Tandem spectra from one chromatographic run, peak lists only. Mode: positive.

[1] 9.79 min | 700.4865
++++, 70-100%: 339.288,700.478,184.068
+++, 30-70%: 263.188,298.950
++, 10-30%: 201.121,340.281,339.334,205.193,395.315,456.230,482.901,302.296,123.072,146.088,390.268,562.554,265.167,465.275,640.445,326.959,184.113,186.119,74.998,315.128,341.015,533.338,551.368,173.072,265.106,353.247,376.208,318.940,378.229,581.237,665.899

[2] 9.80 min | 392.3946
++++, 70-100%: 149.018,130.151
+++, 30-70%: 283.285,157.082,153.118,282.265
++, 10-30%: 130.172,184.163,331.219,254.244,212.196,110.090,172.162,224.055,65.012,150.058,198.183,268.278,332.203,131.166,240.226,267.251,310.305,296.290,350.343,91.043,294.307,339.341,156.138,229.158,337.329,294.281,322.302,136.007,243.048,380.182

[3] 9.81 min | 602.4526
++++, 70-100%: 297.092,225.073,237.117,178.991,490.309,177.106
+++, 30-70%: 600.421,329.240,283.078,544.371,101.051,208.070,546.420,549.363,154.082,179.065,600.385,223.100,287.085,431.139,249.077,433.248,529.412,539.351,161.054,151.074,211.991,226.082,265.955,355.212,452.524,179.099,130.088,293.976,296.122,365.085

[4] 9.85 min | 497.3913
++++, 70-100%: 181.043
+++, 30-70%: 495.818,109.058,182.053
++, 10-30%: 68.918,341.313,146.001,171.068,153.049,455.322,471.744,137.054,237.139,110.097,495.353,478.448,138.892,158.955,200.058,160.938,366.833,389.813,494.579,476.401,495.575,233.088,297.140,333.732,419.076,371.140,441.805,202.053,356.876,443.877,495.274,197.805

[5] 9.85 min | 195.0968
++++, 70-100%: 182.080
+++, 30-70%: 141.051,134.090,126.114,155.047,149.051,165.107,178.060,116.941
++, 10-30%: 177.129
+, 0-10%: 134.145

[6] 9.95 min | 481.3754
++++, 70-100%: 481.368,263.196
+++, 30-70%: 313.178,312.172
++, 10-30%: 238.114,144.986,419.133,133.078,256.719,274.001,179.102,311.294,425.852,207.153,365.158,205.136,300.835,264.195,240.151,315.178,408.823,302.048,340.163,351.119,457.107,232.062,463.814,255.236,423.830,241.108,470.337,389.801,474.991,295.151,278.089,416.754

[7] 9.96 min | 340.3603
++++, 70-100%: 340.357
+++, 30-70%: 214.939,312.123,338.342
++, 10-30%: 128.102,324.152,338.185,270.053,324.113
+, 0-10%: 292.229

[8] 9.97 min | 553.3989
++++, 70-100%: 313.176
+++, 30-70%: 314.179
++, 10-30%: 551.637,311.161,550.622
+, 0-10%: 312.176,270.278,551.433,267.144,551.376,227.061,357.888,181.083,226.061,325.306,351.178,311.280,366.094,366.227,257.152,482.373,263.197,538.589,551.034,469.038,261.182,300.049,294.154,550.988,282.275,237.866,473.331,264.193,346.937,262.253,304.042

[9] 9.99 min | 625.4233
++++, 70-100%: 335.216
+++, 30-70%: 336.220
++, 10-30%: 385.199,355.065,359.041,623.622,386.199,299.058
+, 0-10%: 622.867,500.419,285.011,188.092,233.148,233.939,223.059,177.113,313.179,623.379,147.056,249.122,283.259,297.073,622.152,176.132,257.226,282.884,311.304,181.042,209.076,331.037,340.354,253.075,337.230,447.128,622.326,179.022

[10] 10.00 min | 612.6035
++++, 70-100%: 319.218,355.071,481.367
+++, 30-70%: 283.261,356.345,140.088,320.220,86.111,285.309,609.343,206.137,179.110,221.072,133.080,325.170,415.045,502.307,550.544,211.236,308.929,148.069,240.094,263.037,230.133,462.503,300.293,328.325,363.343,374.821,542.350,311.294,443.261,309.121,330.339,387.201,387.961

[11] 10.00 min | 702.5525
++++, 70-100%: 339.285,264.263
+++, 30-70%: 184.068,241.100,520.507
++, 10-30%: 282.273,265.268,242.099,252.263,521.510,477.396,118.946,511.319,700.490,364.264,320.137,371.243,507.489,682.435,291.213,90.081,286.011,193.127,219.171,267.076,279.268,633.428,145.862,251.180,380.279,590.315,299.060,191.122,203.157,245.063,266.272

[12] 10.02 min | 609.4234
++++, 70-100%: 319.225
+++, 30-70%: 607.405,150.122,355.073,609.416
++, 10-30%: 274.103,283.256,197.971,606.909,147.113,321.218,167.061,269.220,369.215,232.023,319.004,322.203,419.003,284.288,320.227,444.377,575.406,263.205,370.347,266.992,288.125,132.002,184.081,197.067,455.182,470.345,313.183,415.054,295.114,310.733,606.389

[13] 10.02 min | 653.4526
++++, 70-100%: 119.079
+++, 30-70%: 195.084,361.268,122.094,123.076,142.936
++, 10-30%: 401.264,266.833,74.889,272.035,285.279,634.596,421.262,313.175,120.079,129.047,199.114,265.272,375.195,634.663,651.456,284.281,343.128,386.051,334.205,482.360,517.366,544.317,186.122,219.104,460.948,557.358,361.324,483.353,555.392,608.395

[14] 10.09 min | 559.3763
++++, 70-100%: 556.389
+++, 30-70%: 557.394
++, 10-30%: 316.179,315.176,476.271,475.274
+, 0-10%: 263.193,347.117,330.116,555.396,365.131,475.767,531.412,348.126,391.677,104.996,448.268,314.182,349.114,313.178,317.182,391.175,322.978,263.288,374.955,477.286,356.166,390.421,440.271,464.924,168.176,384.207,513.575,332.122,345.205,420.147

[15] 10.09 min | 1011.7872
++++, 70-100%: 553.389
+++, 30-70%: 554.390
++, 10-30%: 481.368
+, 0-10%: 557.343,313.177,483.371,482.365,555.395,407.797,557.390,477.121,523.037,314.175,1008.718,483.745,371.097,316.365,553.255,585.413,553.507,562.842,445.110,539.392,305.094,379.903,495.667,531.392,515.037,214.904,511.579,556.384,312.168,1009.565,547.495,550.940,340.266

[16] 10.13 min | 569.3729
++++, 70-100%: 284.291,312.323,311.293
+++, 30-70%: 283.260,313.325
++, 10-30%: 108.077,285.291,168.868,243.157,258.277,329.161,143.031,330.172,302.293,454.282,567.290,314.338,447.805,375.326,285.964,566.625
+, 0-10%: 310.743,406.341,316.083,294.768,313.066,311.108,368.099

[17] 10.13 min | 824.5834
++++, 70-100%: 559.367,560.366,559.867
+++, 30-70%: 560.864,561.360,561.868
++, 10-30%: 355.670,558.367,440.267,294.280,821.532,531.406,554.421,560.916,295.158,553.381,557.858,514.527
+, 0-10%: 559.948,439.274,554.388,268.982,560.984,292.144,295.315,553.260,475.259,560.254,663.602,562.857,805.546,822.645,557.555,563.522,822.439,554.683

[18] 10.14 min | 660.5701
++++, 70-100%: 130.153,553.387,131.158
+++, 30-70%: 127.071,555.367,637.405,49.968,132.160,102.945,228.196,657.374
++, 10-30%: 177.108,531.404,509.189,315.171,552.343,128.138,526.378,644.578,554.407,657.492,643.573,240.169
+, 0-10%: 555.564,141.183

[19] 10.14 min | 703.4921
++++, 70-100%: 175.118,173.072,553.391
+++, 30-70%: 554.387,339.283,313.180
++, 10-30%: 177.108,174.073,184.069,308.289,183.991,263.198,349.201,173.106,174.119,176.115,339.338,109.035,444.284,561.541,701.505,191.171,314.179,289.697,340.288,701.395,172.108,373.232,555.381,244.120,303.096,383.280,675.137,565.546,700.584,701.563

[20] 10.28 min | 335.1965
++++, 70-100%: 196.937
+++, 30-70%: 178.926,148.971,198.930,167.032,180.918,161.130,149.975,158.967,102.935
++, 10-30%: 130.960,132.920,146.952,71.031,232.089,134.932,146.013,196.894,129.011,201.036,150.961,190.915,191.016,205.005,234.990,129.984,52.076,182.919,227.025,195.896,268.958,90.906,160.963,206.932,98.965,207.955

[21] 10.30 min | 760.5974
++++, 70-100%: 184.068
++, 10-30%: 229.143,197.221,226.950,760.590,553.389,187.084,186.119,313.178,242.878,385.254,255.232,82.997,449.352,223.060,231.124,229.163,367.317,758.518,229.101,230.123
+, 0-10%: 87.941,153.986,230.241,345.209,756.551,758.566,758.621,50.054,230.066,531.424,185.072,163.068,228.154,478.296,339.298

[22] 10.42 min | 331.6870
++++, 70-100%: 150.966,204.032,268.942,200.140,240.261,245.115,313.171
+++, 30-70%: 222.961,321.039,215.035,146.088,180.965,194.928,275.111,257.107,276.009,330.183,329.190,201.036,210.104,214.924,240.129
++, 10-30%: 149.002,219.902

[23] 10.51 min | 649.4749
++++, 70-100%: 649.467
+++, 30-70%: 647.444,264.263
++, 10-30%: 535.316,537.332,213.073,118.117,214.076,447.974,107.064,536.314,183.848,145.123,88.869,435.139,277.172,623.945,138.094,373.220,108.062,423.194,232.080,232.906,421.928,535.781,149.061,344.219,593.349,151.076,264.124,433.145,455.390,568.393
+, 0-10%: 475.294,153.098,219.166

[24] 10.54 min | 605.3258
++++, 70-100%: 279.111
+++, 30-70%: 223.049,271.195,335.176,165.096,307.151,601.465,201.124
++, 10-30%: 349.175,241.057,280.115,87.924,322.124,215.133,266.072,121.097,495.266,399.173,269.194,281.116,279.144,320.149,123.034,264.947,343.083,417.147,421.188,297.113,177.105,272.218,309.135,336.175,438.191,549.252,244.176,603.489

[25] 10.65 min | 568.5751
++++, 70-100%: 284.293,311.291
+++, 30-70%: 283.260,327.191,566.614,312.320,495.273,129.979,285.291,160.933,513.385,158.960,286.307,330.338,565.360,312.294,97.092,164.910,277.206,203.992,237.090,297.164,315.181,175.122,262.153,293.130,313.176,464.078,565.564,314.189,341.364
++, 10-30%: 279.191,373.246,490.661,507.340,290.263

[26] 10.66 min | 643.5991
++++, 70-100%: 391.303
+++, 30-70%: 152.996,155.012,179.064,137.005,392.305,179.110,640.620
++, 10-30%: 125.122,164.928,205.766,244.157,617.431,153.997,133.078,171.013,264.290,161.120,177.081,304.188,485.199,177.108,260.963,288.996,641.444,394.303,579.516,357.349,389.294,392.795,482.354,576.584,159.093,243.085,211.051,208.070

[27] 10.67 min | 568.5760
++++, 70-100%: 568.569
+++, 30-70%: 284.287
++, 10-30%: 283.265,311.293,313.177,327.188,313.322,209.122,285.290,309.324,312.323,263.192,102.083,227.031,268.297,228.193,445.245,457.285,530.952,311.073,297.109,181.045,207.175,327.229,566.374,401.402,498.231,451.209,565.276,374.878,256.155,282.268,145.096,264.261,283.822,330.322

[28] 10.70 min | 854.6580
++++, 70-100%: 217.101,430.090,371.094
+++, 30-70%: 373.097,122.089,372.111,357.059,447.122,299.059,372.091,445.117,121.909,359.067,281.067,429.089,706.573,287.092,427.256
++, 10-30%: 206.958,336.208,553.391,184.069,475.398,226.058,355.067,388.141,353.666,115.111,805.603,808.016,819.680,149.039,852.686,350.143,417.030,850.251

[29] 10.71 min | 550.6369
++++, 70-100%: 313.177
++, 10-30%: 550.629,314.179
+, 0-10%: 133.081,142.933,314.215,312.160,263.192,379.174,524.449,313.330,205.082,265.080,287.305,120.071,286.025,313.009,109.095,282.277,264.197,328.299,111.110,277.002,501.381,205.048,368.710,161.947,327.193,403.218,313.252,510.235,266.033,254.207,259.234,365.151,394.149

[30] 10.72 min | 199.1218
++++, 70-100%: 184.107,169.070
+++, 30-70%: 183.087,184.091,156.063,171.088,102.943,199.122,145.070
++, 10-30%: 130.058,186.123,170.086,158.078,182.806,182.079,113.051,115.048,181.069,185.109,139.155,96.931,100.067,106.066,185.102,159.088,187.094,123.074,167.068,123.023
+, 0-10%: 142.059

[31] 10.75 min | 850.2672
++++, 70-100%: 372.100,348.141,355.065
+++, 30-70%: 429.083,371.096,184.068,359.034,356.065,297.076,366.150,149.034,239.090,445.113
++, 10-30%: 223.059,124.995,369.125,782.570,292.960,299.070,795.631,224.081,357.064,221.140,264.115,94.057,599.265,847.573,159.131,341.011,553.427,117.083,186.124,311.105,721.494,281.046,528.025

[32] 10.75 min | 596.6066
++++, 70-100%: 594.576,312.284
+++, 30-70%: 309.211,297.277,435.520,291.199,459.367,177.105,369.213,194.989,122.089,226.956,404.229,309.278,313.322,313.269,339.286,340.346,562.048,259.166,414.262,237.236,459.303,312.319,381.354,177.060,209.006,337.259,183.206,311.279,355.069,209.069,367.350,594.506,162.996,310.311

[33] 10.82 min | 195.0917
++++, 70-100%: 150.124
+++, 30-70%: 117.037,138.086,193.068,95.040,152.044,115.049,120.079,182.091,102.067,182.072,121.021,181.083,184.778,165.163,118.972,122.089,173.947
++, 10-30%: 138.117
+, 0-10%: 138.171

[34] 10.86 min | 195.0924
++++, 70-100%: 150.121
+++, 30-70%: 182.086,140.833,121.023,167.073,110.078,157.070,177.129,138.117,136.093,127.052,180.080,120.071,118.045
++, 10-30%: 166.057,181.080
+, 0-10%: 96.865

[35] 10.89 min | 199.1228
++++, 70-100%: 184.095,185.114
+++, 30-70%: 170.094,183.087,171.087,169.070,181.072
++, 10-30%: 156.075,157.080,168.062,111.128,172.068,197.102,166.056,167.068,168.042,145.087,155.029,171.077,159.086,170.069,172.105,142.045,155.056,145.067,105.119,140.039,141.110,185.793,173.111,129.058,56.055,158.086
+, 0-10%: 182.107,182.088,169.129

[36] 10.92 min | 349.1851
++++, 70-100%: 349.181
+++, 30-70%: 218.898,169.005,113.049,156.990,195.056,206.083,303.151
++, 10-30%: 189.001,182.051,322.117,181.075,116.941,210.153,237.016,233.991,167.019,187.024,220.924

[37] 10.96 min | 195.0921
++++, 70-100%: 122.089,150.122
+++, 30-70%: 141.898,193.074,182.078,116.962,109.079,149.053,121.095,136.109,95.040,166.151,135.094,177.047,117.036,168.075,178.062,92.042,181.061,181.088,117.064,180.067,179.064
++, 10-30%: 54.925,151.124,164.933,171.052,138.852

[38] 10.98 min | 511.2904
++++, 70-100%: 142.933
+++, 30-70%: 509.333
++, 10-30%: 426.801,123.087,265.265,178.107,254.238,509.544,311.283,147.109,217.112,265.959,282.309,257.258,283.256,318.791,508.336,463.857,259.131,469.323,290.962,511.292,354.726,415.796
+, 0-10%: 256.260,145.118,509.463,143.143,178.211

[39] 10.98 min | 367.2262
++++, 70-100%: 324.319
+++, 30-70%: 365.215,267.168,269.148,240.225,150.022,134.999,163.124,175.107,213.184,104.942,353.258
++, 10-30%: 182.121,284.174,339.364,121.093
+, 0-10%: 114.074,133.092

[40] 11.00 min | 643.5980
++++, 70-100%: 391.299,643.594,137.000,373.288
+++, 30-70%: 392.307,152.998,121.006,640.399,407.293,640.629,641.635,168.098,442.323,151.096,156.009,173.153,187.053,281.263,250.997,279.155,341.301,164.920,177.110,345.194,389.290,241.104,264.093
++, 10-30%: 255.238,261.226,374.299,565.119,251.252,477.295,628.669,124.003,628.570

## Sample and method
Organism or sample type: Homo sapiens
Mass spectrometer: maXis
Clinical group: cystic fibrosis
Extract: ethyl acetate then methanol
Material: sputum
Dataset: Old Sputum Longitudinal
